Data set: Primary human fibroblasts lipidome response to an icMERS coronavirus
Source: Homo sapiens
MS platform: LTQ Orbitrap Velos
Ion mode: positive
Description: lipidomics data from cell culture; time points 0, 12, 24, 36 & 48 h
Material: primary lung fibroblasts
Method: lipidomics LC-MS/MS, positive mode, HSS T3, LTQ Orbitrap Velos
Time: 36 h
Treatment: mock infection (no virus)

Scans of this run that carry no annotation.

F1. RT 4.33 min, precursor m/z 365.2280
productMz = [347.2600, 320.3048, 292.2368, 348.3551, 307.2518, 305.1969, 291.0486, 251.1495, 301.3672, 302.2925];
I = [100, 96, 40, 30, 19, 19, 18, 16, 12, 10];

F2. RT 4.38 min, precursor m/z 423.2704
productMz = [405.2234, 347.1843, 360.2856, 365.3468, 342.2357, 378.3788, 349.2835, 406.3781, 329.3710, 258.2245];
I = [100, 78, 33, 25, 20, 17, 17, 14, 13, 12];

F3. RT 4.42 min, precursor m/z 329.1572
productMz = [255.0725, 197.0252, 136.9475, 195.0245, 183.1020, 181.0328, 122.9392, 269.2214, 253.0023, 237.1093];
I = [100, 36, 23, 22, 18, 16, 11, 9, 7, 5];

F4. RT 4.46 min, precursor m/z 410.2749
productMz = [392.2583, 329.3271, 347.2016, 123.0379, 365.1873, 313.3525, 97.0806, 295.2527, 113.0867, 141.1007];
I = [100, 58, 50, 37, 36, 30, 27, 25, 21, 20];

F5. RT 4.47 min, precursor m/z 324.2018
productMz = [140.1434, 139.0622, 202.1854, 205.8666, 267.1224, 93.8758, 90.9404, 154.8832, 127.9381];
I = [100, 34, 30, 28, 27, 25, 25, 25, 22];

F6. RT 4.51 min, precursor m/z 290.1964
productMz = [227.1440, 272.1741, 273.0936, 170.9923, 245.1371, 127.0217, 258.1798, 209.0989, 255.2064, 185.1215];
I = [100, 80, 73, 43, 39, 31, 23, 18, 16, 16];

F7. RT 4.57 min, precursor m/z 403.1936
productMz = [403.1977, 255.1200, 197.0784, 123.0414, 329.1576, 137.0572, 195.0992, 181.0834, 211.0941, 271.1151];
I = [100, 78, 76, 59, 58, 50, 49, 43, 30, 25];

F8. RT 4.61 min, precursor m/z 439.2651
productMz = [421.4144, 379.1617, 381.3262, 393.1947, 383.2514, 394.3102, 430.8845, 403.2137, 363.3220, 109.0488];
I = [100, 48, 48, 39, 30, 30, 26, 25, 22, 21];

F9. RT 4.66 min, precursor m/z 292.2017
productMz = [274.1502, 209.0842, 247.2520, 275.2410, 229.2523, 115.0574, 257.2322, 123.0583, 97.0284, 195.0280];
I = [100, 53, 47, 41, 31, 18, 14, 10, 10, 10];

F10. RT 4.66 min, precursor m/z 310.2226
productMz = [128.9531, 140.1434, 141.0148, 263.1228, 292.2350, 133.9452, 255.9883, 135.1011];
I = [100, 90, 69, 60, 54, 50, 49, 46];

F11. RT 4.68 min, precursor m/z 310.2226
productMz = [292.1369, 213.1890, 101.1028, 247.1450, 252.1341, 123.0006, 265.0871, 293.1620, 125.0276, 253.2547];
I = [100, 38, 38, 29, 27, 24, 22, 22, 20, 17];

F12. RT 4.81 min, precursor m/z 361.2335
productMz = [287.1748, 197.1397, 213.1212, 255.2948, 229.0898, 329.2708, 343.3342, 298.2697, 195.1425, 301.2302];
I = [100, 74, 72, 67, 50, 41, 38, 38, 37, 32];

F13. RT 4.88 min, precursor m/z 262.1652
productMz = [153.1873, 124.1567, 188.9321, 161.9389, 130.8227];
I = [100, 94, 94, 92, 89];

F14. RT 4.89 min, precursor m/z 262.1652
productMz = [245.0966, 244.1621, 227.1493, 217.0400, 185.1571, 127.0436, 99.0608, 188.2238, 122.0947, 113.0769];
I = [100, 98, 89, 27, 24, 22, 15, 11, 11, 10];

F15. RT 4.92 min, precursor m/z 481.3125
productMz = [405.3182, 387.2514, 463.4040, 423.3629, 369.2161, 157.0589, 238.1910, 353.2184, 464.4673, 418.3623];
I = [100, 79, 78, 70, 58, 41, 30, 17, 17, 16];

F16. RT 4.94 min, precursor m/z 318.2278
productMz = [255.1460, 273.2679, 301.2376, 300.2774, 123.0493, 137.0714, 97.0639, 179.1335, 283.1544, 99.0518];
I = [100, 37, 35, 28, 27, 21, 18, 18, 14, 13];

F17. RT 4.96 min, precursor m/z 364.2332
productMz = [346.2953, 290.3236, 113.0708, 301.2552, 347.3255, 96.9216, 319.3250, 122.9204, 98.9844, 320.2581];
I = [100, 64, 53, 29, 17, 16, 15, 14, 13, 13];

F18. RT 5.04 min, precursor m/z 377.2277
productMz = [359.2991, 360.2936, 332.2668, 256.2137, 341.3156, 317.2387, 213.0932, 333.2900, 292.3047, 331.2466];
I = [100, 68, 45, 19, 18, 17, 15, 13, 13, 12];

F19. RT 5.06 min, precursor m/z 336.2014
productMz = [318.1725, 273.1903, 252.1487, 220.1849, 262.2061, 319.1988, 291.1738, 123.0923, 121.0889, 125.0137];
I = [100, 45, 28, 19, 15, 15, 13, 13, 12, 12];

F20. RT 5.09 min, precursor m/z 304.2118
productMz = [259.0879, 287.2469, 286.2286, 269.2570, 241.2646, 185.0912, 99.0500, 216.2259, 231.1089, 201.0898];
I = [100, 28, 20, 14, 10, 8, 8, 7, 6, 6];

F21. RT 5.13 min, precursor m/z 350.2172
productMz = [332.1866, 287.1370, 333.2812, 305.2249, 276.1700, 292.1805, 187.0445, 123.1113, 253.2465, 109.1426];
I = [100, 55, 33, 30, 24, 23, 16, 15, 13, 13];

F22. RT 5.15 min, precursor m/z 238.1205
productMz = [156.1384, 238.1205, 180.0786, 98.0962];
I = [100, 48, 18, 13];

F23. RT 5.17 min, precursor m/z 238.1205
productMz = [156.0918, 180.0656, 220.1252, 210.1775, 192.1972];
I = [100, 18, 14, 3, 3];

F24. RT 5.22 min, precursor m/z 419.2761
productMz = [374.2433, 128.9535, 195.0990, 105.0698, 390.3865, 346.2238, 292.0625, 211.0993, 137.0580, 339.1661];
I = [100, 22, 5, 4, 3, 3, 3, 3, 3, 3];

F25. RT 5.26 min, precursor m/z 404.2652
productMz = [304.1627, 388.3104, 387.3597, 327.1557, 345.2378, 342.2416, 347.3303, 360.1476, 346.6876, 213.0806];
I = [100, 57, 54, 42, 35, 31, 16, 15, 13, 12];

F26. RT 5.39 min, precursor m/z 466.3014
productMz = [448.3523, 449.4671, 421.4475, 123.1087, 403.2290, 385.3934, 381.1672, 113.1288, 408.4421, 446.9991];
I = [100, 60, 49, 49, 48, 40, 30, 22, 20, 19];

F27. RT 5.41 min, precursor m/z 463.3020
productMz = [446.2448, 305.1324, 327.2168, 405.3523, 445.4317, 400.4454, 418.4349, 454.7603, 444.7956, 343.3393];
I = [100, 60, 55, 39, 34, 30, 27, 20, 20, 19];

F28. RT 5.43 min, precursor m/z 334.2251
productMz = [316.2065, 113.1061, 317.2744, 97.0828, 271.1390, 260.1792, 251.2350, 123.0453, 288.6839, 171.1253];
I = [100, 40, 35, 19, 18, 17, 17, 12, 12, 10];

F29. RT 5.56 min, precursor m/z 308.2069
productMz = [128.9544, 99.0911, 290.1744, 226.8281, 140.1286, 111.0361];
I = [100, 100, 79, 67, 54, 48];

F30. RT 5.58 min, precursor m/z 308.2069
productMz = [290.2797, 263.2895, 291.2487, 99.1390, 248.1562, 249.2309, 250.2092, 252.2357, 135.1227, 208.1333];
I = [100, 31, 22, 17, 17, 12, 12, 11, 11, 8];

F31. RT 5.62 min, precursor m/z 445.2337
productMz = [429.1503, 385.4167, 371.2746, 255.1401, 313.2772, 329.2736, 427.2383, 387.2574, 237.1767, 428.5180];
I = [100, 39, 31, 30, 22, 18, 13, 10, 9, 9];

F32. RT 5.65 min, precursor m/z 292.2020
productMz = [247.1754, 274.3083, 209.1227, 275.1527, 210.1508, 113.0347, 218.2551, 124.0776, 123.0462, 192.0530];
I = [100, 67, 62, 39, 12, 12, 10, 9, 6, 6];

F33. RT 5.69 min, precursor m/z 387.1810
productMz = [105.0150, 281.0984, 127.0033, 263.0455, 265.2151, 119.0124, 369.2112, 233.1584, 137.0139, 313.2650];
I = [100, 48, 16, 16, 13, 7, 6, 5, 4, 4];

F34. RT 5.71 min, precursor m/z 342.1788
productMz = [297.2603, 279.1068, 324.2713, 325.3042, 310.2142, 225.0481, 269.1138, 282.2198, 307.2419, 296.1848];
I = [100, 67, 47, 40, 27, 19, 16, 14, 13, 13];

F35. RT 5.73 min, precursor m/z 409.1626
productMz = [392.2786, 293.2267, 391.2889, 364.3365, 292.2652, 349.2568, 333.3511, 351.3364, 361.3139, 332.3761];
I = [100, 52, 46, 31, 29, 25, 18, 13, 13, 11];

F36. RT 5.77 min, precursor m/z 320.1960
productMz = [302.2621, 98.9958, 303.2433, 157.0208, 163.1103, 115.0667, 237.1629, 139.0891, 275.1270, 257.1292];
I = [100, 80, 65, 47, 35, 33, 31, 31, 29, 28];

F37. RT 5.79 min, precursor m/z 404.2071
productMz = [387.2313, 341.2608, 359.1958, 386.2014, 307.3582, 330.1746, 169.1431, 368.3160, 213.1425, 221.1285];
I = [100, 29, 27, 18, 6, 5, 5, 4, 4, 4];

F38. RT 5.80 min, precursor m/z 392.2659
productMz = [292.2021, 308.2168, 307.2133, 374.2637, 289.2026, 149.0235, 290.2054, 150.0269, 99.0440, 97.0645];
I = [100, 31, 23, 14, 10, 9, 9, 5, 4, 3];

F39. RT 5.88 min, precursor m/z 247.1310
productMz = [229.1454, 149.0757, 205.1343, 201.1839, 189.1572, 187.2426, 203.2088, 191.0948, 173.1116, 230.0706];
I = [100, 29, 26, 26, 24, 19, 12, 11, 10, 10];

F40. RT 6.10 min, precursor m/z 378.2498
productMz = [292.2873, 360.2418, 361.3716, 304.2642, 333.2818, 346.4010, 98.9476, 102.0600, 332.1949, 343.2392];
I = [100, 82, 10, 5, 5, 5, 4, 4, 4, 3];

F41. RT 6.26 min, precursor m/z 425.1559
productMz = [408.2307, 390.3507, 407.2833, 365.2629, 380.2235, 379.2727, 210.2115, 337.1960, 351.3039, 237.2048];
I = [100, 23, 20, 13, 10, 8, 8, 6, 6, 6];

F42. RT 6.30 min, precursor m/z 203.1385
productMz = [155.1452, 74.0407, 161.0911, 185.0773, 175.0400, 133.0521, 140.0800, 157.0391, 144.9863, 112.0924];
I = [100, 89, 30, 24, 19, 17, 16, 15, 15, 11];

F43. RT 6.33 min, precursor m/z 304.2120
productMz = [211.0958, 286.2696, 287.2431, 269.2525, 127.1280, 237.2211, 259.2163, 251.2682, 125.1340, 141.0637];
I = [100, 92, 68, 25, 15, 13, 11, 11, 11, 8];

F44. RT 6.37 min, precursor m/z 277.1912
productMz = [259.1641, 219.1127, 221.1555, 205.0498, 217.0801, 203.0855, 149.0354, 231.1862, 241.2149, 235.2146];
I = [100, 18, 17, 17, 13, 13, 12, 10, 9, 9];

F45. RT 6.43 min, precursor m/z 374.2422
productMz = [374.2414, 356.2258, 329.1289, 291.1750, 311.2089, 357.2480, 300.1243, 290.2023, 292.3051, 328.1355];
I = [100, 20, 20, 14, 12, 9, 4, 4, 3, 3];

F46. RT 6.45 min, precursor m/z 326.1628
productMz = [308.2560, 281.2364, 309.3002, 243.1253, 266.2427, 251.1448, 280.3046, 219.1735, 282.1210, 268.2907];
I = [100, 95, 52, 42, 28, 23, 19, 16, 14, 11];

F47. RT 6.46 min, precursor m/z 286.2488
productMz = [177.0675, 128.9534, 224.9644, 125.0002, 259.1436, 269.1737, 209.0340, 179.8529, 98.1369, 209.2076];
I = [100, 41, 25, 25, 24, 19, 15, 14, 14, 14];

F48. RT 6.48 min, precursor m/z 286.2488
productMz = [269.1580, 268.2271, 211.1800, 230.1379, 241.1728, 254.1754, 258.1528, 251.2274, 240.1406, 177.2206];
I = [100, 51, 17, 14, 10, 8, 8, 6, 6, 6];

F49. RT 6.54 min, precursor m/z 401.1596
productMz = [265.1555, 383.2426, 356.2331, 118.9719, 345.3033, 129.0286, 313.2603, 271.1767];
I = [100, 71, 14, 6, 4, 3, 2, 2];

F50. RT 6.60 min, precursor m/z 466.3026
productMz = [449.2597, 448.3840, 393.3616, 421.3819, 419.4928, 407.1620, 408.3190, 392.3891, 293.1390, 431.4290];
I = [100, 34, 19, 11, 9, 8, 7, 6, 6, 5];

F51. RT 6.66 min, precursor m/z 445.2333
productMz = [429.1941, 427.3808, 239.1107, 385.3568, 341.1483, 387.2643, 297.2690, 372.3356, 295.2129, 359.2023];
I = [100, 21, 15, 10, 9, 8, 7, 6, 6, 6];

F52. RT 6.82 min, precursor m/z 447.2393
productMz = [289.1046, 181.0236, 402.2388, 128.9531, 400.2017, 371.3218, 429.0969, 391.2970, 350.3658, 272.9626];
I = [100, 93, 46, 9, 7, 7, 7, 6, 6, 5];

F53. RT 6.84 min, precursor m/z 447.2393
productMz = [289.1180, 402.4157, 431.1429, 429.2841, 141.1438, 430.2950, 181.0256, 387.1830, 311.2266, 85.0860];
I = [100, 49, 30, 19, 18, 15, 15, 12, 12, 8];

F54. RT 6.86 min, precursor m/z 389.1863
productMz = [104.9697, 333.2698, 106.0115, 283.1962, 371.2966, 265.1486, 282.1603, 107.0527, 126.9785, 264.1800];
I = [100, 66, 50, 34, 25, 22, 21, 17, 17, 12];

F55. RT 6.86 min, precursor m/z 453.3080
productMz = [408.2491, 292.2021, 361.2361, 372.2279, 260.1519, 210.1853, 332.2331, 360.2279, 227.2119];
I = [100, 22, 16, 8, 8, 7, 6, 5, 3];

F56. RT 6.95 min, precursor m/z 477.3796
productMz = [102.0527, 376.3701, 432.3154, 377.3411, 419.3654, 460.1894, 378.3486, 459.1442, 441.1473, 469.0756];
I = [100, 17, 10, 7, 6, 5, 4, 4, 3, 3];

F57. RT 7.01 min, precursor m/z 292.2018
productMz = [274.1412, 209.0501, 275.2212, 210.1066, 214.9943, 220.0836, 233.0679, 153.0763, 273.2302, 219.0884];
I = [100, 85, 67, 60, 15, 14, 12, 12, 11, 10];

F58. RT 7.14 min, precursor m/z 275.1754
productMz = [219.0727, 257.1791, 247.2647, 229.1477, 215.0984, 148.9775, 203.1555, 233.1837, 189.0890, 153.0357];
I = [100, 78, 36, 23, 22, 20, 19, 17, 15, 15];

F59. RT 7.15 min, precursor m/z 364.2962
productMz = [280.1655, 157.8917, 281.0439, 133.9898, 179.1994, 263.8781, 304.9946, 103.8899, 106.0666];
I = [100, 98, 86, 73, 72, 69, 69, 64, 63];

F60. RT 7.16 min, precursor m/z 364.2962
productMz = [319.1419, 346.3610, 280.1845, 347.2775, 277.2264, 308.2129, 321.0282, 306.2846, 305.2144, 135.1496];
I = [100, 78, 37, 25, 23, 22, 16, 13, 13, 10];
